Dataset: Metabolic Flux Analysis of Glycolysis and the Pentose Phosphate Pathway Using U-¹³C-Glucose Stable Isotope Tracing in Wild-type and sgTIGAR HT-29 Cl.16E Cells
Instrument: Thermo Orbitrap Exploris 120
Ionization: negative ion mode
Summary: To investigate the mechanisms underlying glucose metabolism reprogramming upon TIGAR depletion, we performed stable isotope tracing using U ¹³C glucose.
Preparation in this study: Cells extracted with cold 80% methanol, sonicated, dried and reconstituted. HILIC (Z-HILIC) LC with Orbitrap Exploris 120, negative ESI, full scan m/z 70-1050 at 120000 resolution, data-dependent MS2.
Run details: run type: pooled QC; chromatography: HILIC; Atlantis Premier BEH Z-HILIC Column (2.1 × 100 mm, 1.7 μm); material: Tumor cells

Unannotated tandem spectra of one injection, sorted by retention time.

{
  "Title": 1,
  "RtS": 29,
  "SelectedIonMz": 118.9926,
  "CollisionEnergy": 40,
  "peak_mz": [50.004, 60.975, 63.030, 65.999, 66.010, 68.996, 76.970, 91.030, 92.013, 92.916, 93.021, 94.981, 101.007, 101.923, 118.993],
  "ab": [27, 26, 25, 112, 250, 31, 385, 25, 43, 21, 56, 85, 59, 21, 1000]
}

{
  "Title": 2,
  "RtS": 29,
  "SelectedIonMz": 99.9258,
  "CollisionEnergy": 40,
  "peak_mz": [54.228, 55.422, 99.926],
  "ab": [73, 65, 1000]
}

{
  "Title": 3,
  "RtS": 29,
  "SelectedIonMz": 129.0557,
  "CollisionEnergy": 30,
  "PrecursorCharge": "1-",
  "peak_mz": [64.045, 129.055],
  "ab": [144, 1000]
}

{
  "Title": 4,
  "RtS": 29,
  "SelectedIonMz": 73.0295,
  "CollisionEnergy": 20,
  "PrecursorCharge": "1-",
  "peak_mz": [57.994],
  "ab": [1000]
}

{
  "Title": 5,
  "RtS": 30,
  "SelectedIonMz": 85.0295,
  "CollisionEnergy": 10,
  "peak_mz": [57.994, 85.030],
  "ab": [94, 1000]
}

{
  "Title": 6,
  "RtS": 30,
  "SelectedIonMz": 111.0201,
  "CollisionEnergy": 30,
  "peak_mz": [83.050, 108.949, 111.020],
  "ab": [144, 140, 1000]
}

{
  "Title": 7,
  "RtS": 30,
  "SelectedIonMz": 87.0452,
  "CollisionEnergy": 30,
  "peak_mz": [73.582, 87.045],
  "ab": [127, 1000]
}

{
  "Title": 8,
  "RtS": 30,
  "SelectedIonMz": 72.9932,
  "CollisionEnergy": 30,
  "peak_mz": [70.058, 72.993],
  "ab": [120, 1000]
}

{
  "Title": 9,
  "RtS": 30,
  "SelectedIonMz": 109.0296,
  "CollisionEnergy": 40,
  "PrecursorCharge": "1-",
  "peak_mz": [68.015, 100.076, 109.030],
  "ab": [66, 58, 1000]
}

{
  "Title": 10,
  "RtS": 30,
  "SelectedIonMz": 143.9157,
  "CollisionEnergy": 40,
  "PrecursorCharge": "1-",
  "peak_mz": [61.988, 65.015, 70.937, 99.926, 115.076, 117.021, 143.916],
  "ab": [1000, 39, 45, 954, 38, 86, 172]
}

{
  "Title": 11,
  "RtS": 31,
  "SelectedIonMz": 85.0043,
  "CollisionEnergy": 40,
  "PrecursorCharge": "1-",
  "peak_mz": [62.819, 70.604, 80.721, 83.224],
  "ab": [1000, 827, 717, 756]
}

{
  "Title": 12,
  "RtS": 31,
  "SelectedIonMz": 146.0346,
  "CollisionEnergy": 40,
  "peak_mz": [54.059, 61.988, 66.010, 92.013, 118.016, 119.024, 146.035],
  "ab": [52, 1000, 695, 129, 194, 203, 418]
}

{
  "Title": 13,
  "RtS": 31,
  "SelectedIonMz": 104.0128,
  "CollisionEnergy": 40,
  "peak_mz": [61.988, 104.013],
  "ab": [92, 1000]
}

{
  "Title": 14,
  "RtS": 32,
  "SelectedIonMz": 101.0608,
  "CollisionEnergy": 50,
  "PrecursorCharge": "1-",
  "peak_mz": [59.014, 101.061],
  "ab": [83, 1000]
}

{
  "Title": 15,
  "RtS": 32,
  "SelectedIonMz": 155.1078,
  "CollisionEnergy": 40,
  "peak_mz": [111.082, 139.041, 155.108],
  "ab": [42, 39, 1000]
}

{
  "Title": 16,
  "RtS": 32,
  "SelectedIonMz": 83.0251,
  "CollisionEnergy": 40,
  "peak_mz": [50.247, 83.025],
  "ab": [70, 1000]
}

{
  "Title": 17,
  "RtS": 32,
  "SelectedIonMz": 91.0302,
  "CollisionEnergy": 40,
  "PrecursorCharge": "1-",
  "peak_mz": [50.004, 50.647, 61.360, 70.227, 74.991, 88.845, 91.030],
  "ab": [363, 77, 82, 89, 110, 75, 1000]
}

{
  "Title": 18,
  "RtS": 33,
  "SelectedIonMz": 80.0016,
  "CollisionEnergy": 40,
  "peak_mz": [55.344, 80.001],
  "ab": [150, 1000]
}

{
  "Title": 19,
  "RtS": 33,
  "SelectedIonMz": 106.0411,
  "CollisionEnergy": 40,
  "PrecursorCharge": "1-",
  "peak_mz": [65.015, 106.041],
  "ab": [292, 1000]
}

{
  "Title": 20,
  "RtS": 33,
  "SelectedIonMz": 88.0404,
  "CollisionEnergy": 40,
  "peak_mz": [54.295, 71.471, 81.122, 82.716, 88.040],
  "ab": [43, 50, 49, 45, 1000]
}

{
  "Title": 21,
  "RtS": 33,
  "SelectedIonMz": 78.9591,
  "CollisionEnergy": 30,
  "peak_mz": [78.919, 78.959, 79.018],
  "ab": [602, 1000, 794]
}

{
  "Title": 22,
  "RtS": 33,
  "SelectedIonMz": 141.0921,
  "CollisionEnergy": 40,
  "peak_mz": [59.014],
  "ab": [1000]
}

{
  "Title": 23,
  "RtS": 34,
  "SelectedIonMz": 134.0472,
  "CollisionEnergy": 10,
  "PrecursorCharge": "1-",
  "peak_mz": [134.012, 134.047, 134.073, 134.089],
  "ab": [12, 1000, 5, 7]
}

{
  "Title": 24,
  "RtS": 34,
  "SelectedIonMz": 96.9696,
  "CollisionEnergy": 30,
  "peak_mz": [78.959, 96.970],
  "ab": [1000, 724]
}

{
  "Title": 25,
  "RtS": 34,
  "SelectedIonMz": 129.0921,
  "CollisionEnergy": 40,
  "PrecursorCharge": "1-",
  "peak_mz": [95.556, 126.698, 129.092],
  "ab": [27, 31, 1000]
}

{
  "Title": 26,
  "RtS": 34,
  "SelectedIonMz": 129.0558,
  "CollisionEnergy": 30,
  "peak_mz": [85.029, 129.056],
  "ab": [209, 1000]
}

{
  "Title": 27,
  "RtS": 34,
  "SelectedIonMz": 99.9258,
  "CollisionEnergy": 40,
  "peak_mz": [58.868, 65.560, 72.993, 79.277, 99.926],
  "ab": [38, 37, 70, 34, 1000]
}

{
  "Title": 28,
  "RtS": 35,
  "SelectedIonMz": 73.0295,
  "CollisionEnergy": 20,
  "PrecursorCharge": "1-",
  "peak_mz": [51.491, 66.869],
  "ab": [1000, 920]
}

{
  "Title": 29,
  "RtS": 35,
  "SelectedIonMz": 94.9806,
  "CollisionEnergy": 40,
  "peak_mz": [68.014, 76.970, 81.897, 94.981],
  "ab": [106, 1000, 86, 775]
}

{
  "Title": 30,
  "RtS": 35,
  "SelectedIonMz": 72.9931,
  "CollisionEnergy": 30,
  "peak_mz": [72.993, 73.030],
  "ab": [79, 1000]
}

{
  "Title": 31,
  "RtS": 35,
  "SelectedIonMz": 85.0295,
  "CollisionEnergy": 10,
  "peak_mz": [57.994, 85.030],
  "ab": [381, 1000]
}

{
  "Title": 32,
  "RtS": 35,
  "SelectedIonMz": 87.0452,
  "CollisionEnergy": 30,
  "peak_mz": [56.083, 87.045],
  "ab": [268, 1000]
}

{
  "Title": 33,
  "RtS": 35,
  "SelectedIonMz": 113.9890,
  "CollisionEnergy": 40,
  "peak_mz": [58.090, 68.996, 69.999, 113.989],
  "ab": [137, 1000, 837, 282]
}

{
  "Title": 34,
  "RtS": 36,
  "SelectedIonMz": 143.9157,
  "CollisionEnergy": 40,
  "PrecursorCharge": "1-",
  "peak_mz": [61.988, 90.010, 99.926, 117.021, 143.916],
  "ab": [959, 45, 1000, 93, 158]
}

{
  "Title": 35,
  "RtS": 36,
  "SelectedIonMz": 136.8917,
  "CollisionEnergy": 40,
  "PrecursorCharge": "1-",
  "peak_mz": [52.982, 93.035, 98.054, 99.926, 136.892],
  "ab": [36, 89, 41, 39, 1000]
}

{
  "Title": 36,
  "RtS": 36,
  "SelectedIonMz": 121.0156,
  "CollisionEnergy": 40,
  "peak_mz": [59.430, 79.705, 86.301, 93.715, 121.016],
  "ab": [138, 120, 135, 123, 1000]
}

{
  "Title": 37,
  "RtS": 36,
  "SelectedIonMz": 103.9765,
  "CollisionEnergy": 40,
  "peak_mz": [61.988, 90.437],
  "ab": [1000, 42]
}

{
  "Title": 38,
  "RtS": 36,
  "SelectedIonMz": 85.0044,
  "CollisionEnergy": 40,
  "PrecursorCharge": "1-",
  "peak_mz": [53.324],
  "ab": [1000]
}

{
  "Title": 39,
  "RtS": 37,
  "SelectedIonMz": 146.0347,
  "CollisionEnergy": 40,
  "peak_mz": [61.988, 66.010, 81.061, 92.013, 118.016, 119.024, 139.935, 146.037],
  "ab": [1000, 426, 33, 76, 154, 120, 31, 337]
}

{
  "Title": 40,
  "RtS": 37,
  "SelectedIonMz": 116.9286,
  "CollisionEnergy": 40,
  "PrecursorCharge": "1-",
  "peak_mz": [64.007, 66.010, 74.025, 90.010, 91.031, 92.884, 100.926],
  "ab": [137, 235, 259, 1000, 156, 135, 784]
}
